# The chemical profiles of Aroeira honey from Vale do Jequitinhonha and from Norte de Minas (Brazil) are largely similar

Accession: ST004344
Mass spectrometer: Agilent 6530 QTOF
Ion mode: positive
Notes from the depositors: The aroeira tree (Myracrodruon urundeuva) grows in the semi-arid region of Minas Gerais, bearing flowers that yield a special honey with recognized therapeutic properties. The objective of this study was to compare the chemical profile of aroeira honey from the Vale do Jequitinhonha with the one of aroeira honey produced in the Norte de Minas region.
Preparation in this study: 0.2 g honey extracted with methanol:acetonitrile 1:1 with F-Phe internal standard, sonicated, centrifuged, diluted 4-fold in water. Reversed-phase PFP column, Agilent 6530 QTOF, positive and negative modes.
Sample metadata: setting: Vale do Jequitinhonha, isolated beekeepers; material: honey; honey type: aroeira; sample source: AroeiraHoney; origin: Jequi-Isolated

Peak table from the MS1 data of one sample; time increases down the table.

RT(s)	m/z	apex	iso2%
165	241.074	1.3e3	-
165	382.146	1.3e3	-
165	462.160	1.2e3	-
165	423.074	1.1e3	-
165	260.042	1.0e3	-
166	167.025	2.7e3	-
166	433.020	2.7e3	-
166	325.072	1.8e3	-
166	265.051	1.7e3	-
166	144.024	1.4e3	-
166	759.164	1.4e3	-
166	585.115	1.2e3	-
166	110.012	1.2e3	-
166	151.036	1.1e3	-
166	495.019	2.3e3	-
166	136.049	2.3e3	-
166	286.093	1.9e3	-
166	291.113	1.9e3	-
166	100.931	1.1e3	-
166	310.138	1.1e3	-
166	113.002	1.1e3	-
166	215.020	1.1e3	-
167	126.948	3.9e3	-
167	187.019	3.8e3	-
167	366.173	2.2e3	-
167	137.017	1.8e3	-
167	150.113	1.5e3	-
167	207.030	1.5e3	-
167	201.044	1.4e3	-
167	173.028	2.4e3	-
167	249.032	2.3e3	-
167	325.022	1.7e3	-
167	657.075	1.5e3	-
167	254.998	1.1e3	-
167	259.083	1.0e3	-
168	182.997	3.8e3	-
168	112.076	2.2e3	-
168	301.049	1.8e3	-
168	386.093	1.1e3	-
168	589.129	1.1e3	-
168	284.994	1.0e3	-
168	103.040	9.8e2	-
169	189.009	3.2e3	-
169	307.062	2.7e3	-
169	295.060	2.1e3	-
169	132.102	1.9e3	-
169	217.028	1.4e3	-
169	114.092	1.0e3	-
169	188.972	9.8e2	-
169	465.068	2.0e3	-
169	230.102	1.8e3	-
169	170.035	1.8e3	-
169	156.960	1.8e3	-
169	391.284	1.5e3	-
169	230.055	1.5e3	-
169	283.039	1.4e3	-
169	198.113	1.4e3	-
169	175.022	1.4e3	-
169	101.024	1.3e3	-
169	129.016	1.2e3	-
169	319.146	1.2e3	-
169	300.977	1.1e3	-
169	144.980	1.0e3	-
169	337.162	9.8e2	-
170	292.139	3.6e3	-
170	124.039	3.4e3	-
170	125.022	2.7e3	-
170	205.029	2.2e3	-
170	280.131	1.8e3	-
170	265.000	1.7e3	-
170	417.048	1.7e3	-
170	101.007	1.6e3	-
170	212.923	1.5e3	-
170	273.070	1.3e3	-
170	200.089	1.1e3	-
170	462.161	1.1e3	-
170	217.124	1.1e3	-
170	225.034	9.9e2	-
170	215.050	3.7e3	-
170	161.027	2.4e3	-
170	110.048	2.3e3	-
170	309.051	1.9e3	-
170	415.101	1.8e3	-
170	128.986	1.7e3	-
170	397.092	1.6e3	-
170	133.050	1.4e3	-
170	144.021	1.3e3	-
170	157.049	1.2e3	-
171	206.044	4.0e3	-
171	319.100	3.7e3	-
171	321.116	3.2e3	-
171	140.986	2.0e3	-
171	348.103	1.6e3	-
171	141.006	1.2e3	-
171	416.165	1.1e3	-
171	411.093	1.1e3	-
171	427.075	1.1e3	-
171	374.163	1.1e3	-
171	319.063	1.0e3	-
171	351.067	9.9e2	-
171	122.097	3.2e3	-
171	183.050	2.1e3	-
171	110.070	1.9e3	-
171	463.069	1.6e3	-
171	364.093	1.4e3	-
171	284.996	1.2e3	-
171	234.094	1.2e3	-
171	236.149	1.1e3	-
171	204.981	1.1e3	-
171	130.050	1.0e3	-
171	117.075	9.6e2	-
172	125.071	2.8e3	-
172	390.138	2.4e3	-
172	291.041	2.1e3	-
172	171.022	1.7e3	-
172	305.084	3.2e3	-
172	479.047	2.4e3	-
172	302.144	2.3e3	-
172	241.945	1.9e3	-
172	273.106	1.6e3	-
172	204.083	1.6e3	-
172	199.021	1.4e3	-
172	243.011	1.2e3	-
172	436.063	1.2e3	-
173	271.040	1.4e3	-
173	408.115	1.4e3	-
173	215.016	1.3e3	-
173	266.993	1.3e3	-
173	599.108	1.1e3	-
173	245.112	1.0e3	-
173	257.058	9.6e2	-
173	499.154	9.5e2	-
173	422.166	2.9e3	-
173	302.085	2.9e3	-
173	300.114	1.6e3	-
173	481.080	1.2e3	-
173	156.957	1.2e3	-
173	399.083	1.1e3	-
173	311.141	9.7e2	-
174	219.018	3.3e3	-
174	198.112	1.6e3	-
174	243.017	1.5e3	-
174	513.032	1.3e3	-
174	152.986	3.0e3	-
174	451.031	2.5e3	-
174	437.056	2.3e3	-
174	597.110	2.3e3	-
174	333.078	1.4e3	-
174	289.052	1.2e3	-
174	182.535	1.1e3	-
174	161.059	1.1e3	-
175	142.087	2.0e3	-
175	212.055	1.7e3	-
175	437.126	1.9e3	-
175	280.995	1.3e3	-
175	313.102	1.2e3	-
175	453.029	1.1e3	-
175	407.112	1.1e3	-
175	217.110	1.0e3	-
176	143.082	2.4e3	-
176	244.120	2.4e3	-
176	509.151	2.0e3	-
176	189.013	1.9e3	-
176	182.966	1.5e3	-
176	231.018	1.2e3	-
176	386.096	1.0e3	-
176	303.072	1.0e3	-
176	120.056	3.2e3	-
176	329.085	2.1e3	-
176	126.056	2.1e3	-
176	212.926	1.5e3	-
176	229.031	1.5e3	-
176	409.133	1.5e3	-
176	274.094	1.2e3	-
176	273.029	1.1e3	-
176	347.142	1.1e3	-
177	272.965	2.2e3	-
177	423.109	1.9e3	-
177	263.132	1.3e3	-
177	150.111	1.1e3	-
177	300.118	1.1e3	-
177	445.086	1.1e3	-
177	325.067	1.0e3	-
177	224.985	9.4e2	-
177	296.125	3.6e3	-
177	332.967	2.8e3	-
177	205.064	2.3e3	-
177	277.049	2.2e3	-
177	301.015	1.9e3	-
177	175.018	1.7e3	-
177	259.080	1.6e3	-
177	172.095	1.4e3	-
177	377.106	1.3e3	-
177	196.952	1.2e3	-
177	399.081	1.1e3	-
177	257.054	1.0e3	-
178	126.092	3.2e3	-
178	145.105	2.6e3	-
178	541.174	1.8e3	-
178	180.066	1.4e3	-
178	129.010	1.2e3	-
178	301.051	1.2e3	-
178	573.136	9.7e2	-
178	185.040	3.7e3	-
178	322.150	2.0e3	-
178	183.026	1.8e3	-
178	227.052	1.1e3	-
178	264.996	9.9e2	-
179	167.026	1.7e3	-
179	150.113	1.4e3	-
179	243.020	1.2e3	-
179	142.950	1.2e3	-
179	205.029	1.1e3	-
179	247.079	1.9e3	-
179	142.993	1.4e3	-
179	142.946	1.1e3	-
179	351.069	1.1e3	-
180	332.966	2.1e3	-
180	247.080	2.0e3	-
180	272.966	1.9e3	-
180	140.988	1.9e3	-
180	319.104	2.0e3	-
180	168.958	1.3e3	-
180	249.043	1.2e3	-
180	173.035	1.1e3	-
181	622.252	1.7e3	-
181	382.147	1.6e3	-
181	233.026	1.2e3	-
181	216.086	1.2e3	-
181	132.102	1.0e3	-
181	130.051	1.0e3	-
181	317.084	3.7e3	-
181	460.202	2.4e3	-
181	321.114	1.9e3	-
181	150.077	1.7e3	-
181	176.967	1.5e3	-
181	622.257	1.3e3	-
181	161.022	1.2e3	-
181	391.105	1.0e3	-
181	418.133	1.0e3	-
181	239.014	9.6e2	-
182	459.123	2.4e3	-
182	348.099	1.8e3	-
182	292.141	1.8e3	-
182	252.957	1.7e3	-
182	427.078	1.4e3	-
182	265.024	3.8e3	-
182	126.970	1.8e3	-
182	244.120	1.2e3	-
182	112.956	1.1e3	-
182	361.075	9.9e2	-
182	175.918	9.8e2	-
183	329.091	1.3e3	-
183	294.110	1.0e3	-
183	243.941	9.8e2	-
183	302.085	3.9e3	-
183	202.107	2.0e3	-
183	288.106	1.5e3	-
184	172.097	3.7e3	-
184	152.984	1.9e3	-
184	511.162	1.4e3	-
184	183.023	1.3e3	-
184	277.087	1.0e3	-
184	199.020	9.6e2	-
184	261.096	2.8e3	-
184	112.078	1.8e3	-
184	114.064	1.4e3	-
184	377.108	1.4e3	-
185	112.993	1.2e3	-
185	246.133	1.0e3	-
185	291.042	1.0e3	-
186	180.975	2.0e3	-
186	142.087	1.2e3	-
186	100.958	1.1e3	-
186	329.174	1.0e3	-
186	130.992	2.9e3	-
186	167.022	1.1e3	-
186	353.304	1.1e3	-
186	360.156	1.0e3	-
186	498.154	9.6e2	-
187	314.085	1.5e3	-
187	109.051	1.3e3	-
187	393.101	2.7e3	-
187	198.114	2.6e3	-
187	156.102	1.5e3	-
187	298.114	1.5e3	-
187	246.129	1.4e3	-
187	249.045	1.4e3	-
187	128.108	1.3e3	-
187	409.131	1.2e3	-
187	156.980	9.6e2	-
188	140.986	2.0e3	-
188	113.025	1.3e3	-
188	142.950	1.1e3	-
188	331.065	1.0e3	-
188	279.160	1.3e3	-
189	217.124	1.8e3	-
189	303.127	1.8e3	-
189	242.066	1.5e3	-
189	114.092	1.4e3	-
189	132.065	1.2e3	-
189	309.052	1.0e3	-
190	161.066	2.9e3	-
190	297.239	1.5e3	-
190	273.187	1.1e3	-
190	239.018	1.1e3	-
190	137.966	1.1e3	-
190	264.996	1.0e3	-
190	395.120	9.8e2	-
191	189.012	1.2e3	-
191	166.959	9.6e2	-
191	322.150	9.4e2	-
192	144.981	2.1e3	-
192	303.119	1.3e3	-
192	479.174	1.2e3	-
192	236.149	2.4e3	-
192	286.091	1.6e3	-
192	160.099	1.3e3	-
193	196.953	1.6e3	-
193	394.167	9.9e2	-
193	305.122	2.0e3	-
193	332.968	1.6e3	-
193	133.928	1.1e3	-
194	162.076	2.9e3	-
194	367.109	2.3e3	-
194	254.995	2.3e3	-
194	441.298	1.1e3	-
194	144.066	1.1e3	-
195	174.968	1.3e3	-
195	273.106	9.6e2	-
195	246.134	1.4e3	-
195	252.955	1.2e3	-
195	205.065	1.1e3	-
196	240.943	2.4e3	-
196	185.043	1.3e3	-
196	124.961	1.1e3	-
196	278.124	9.5e2	-
197	141.003	1.9e3	-
197	217.126	1.4e3	-
197	142.993	1.3e3	-
198	122.097	3.2e3	-
198	140.959	1.9e3	-
198	441.804	1.1e3	-
198	109.944	1.7e3	-
198	309.122	1.1e3	-
199	261.095	3.4e3	-
199	122.968	1.6e3	-
199	255.269	1.0e3	-
199	311.139	1.1e3	-
200	259.080	2.8e3	-
200	142.087	2.6e3	-
200	125.071	1.0e3	-
200	158.094	1.5e3	-
200	217.119	1.1e3	-
200	278.119	9.7e2	-
201	260.116	1.3e3	-
201	288.110	1.0e3	-
201	212.925	1.4e3	-
202	424.182	3.5e3	-
202	286.092	3.3e3	-
202	130.086	2.9e3	-
202	274.137	1.7e3	-
202	333.117	1.6e3	-
202	310.140	1.4e3	-
202	318.126	1.3e3	-
202	292.140	1.0e3	-
202	124.992	9.9e2	-
202	123.047	9.7e2	-
202	398.204	3.6e3	-
202	312.113	3.6e3	-
202	329.085	3.2e3	-
202	107.050	3.0e3	-
202	331.103	2.4e3	-
202	344.135	2.3e3	-
202	130.123	2.0e3	-
202	200.129	2.0e3	-
202	361.074	1.9e3	-
202	361.111	1.7e3	-
202	180.069	1.4e3	-
202	154.052	1.2e3	-
202	186.112	1.0e3	-
202	300.110	1.0e3	-
202	304.101	9.8e2	-
202	308.117	9.5e2	-
202	156.074	9.4e2	-
203	303.072	2.9e3	-
203	276.092	2.7e3	-
203	509.148	2.3e3	-
203	142.051	2.1e3	-
203	192.067	1.9e3	-
203	316.098	1.9e3	-
203	330.056	1.7e3	-
203	421.129	1.7e3	-
203	317.084	1.6e3	-
203	305.122	1.5e3	-
203	405.129	1.5e3	-
203	210.079	1.4e3	-
203	144.065	1.4e3	-
203	126.056	1.2e3	-
203	174.113	1.1e3	-
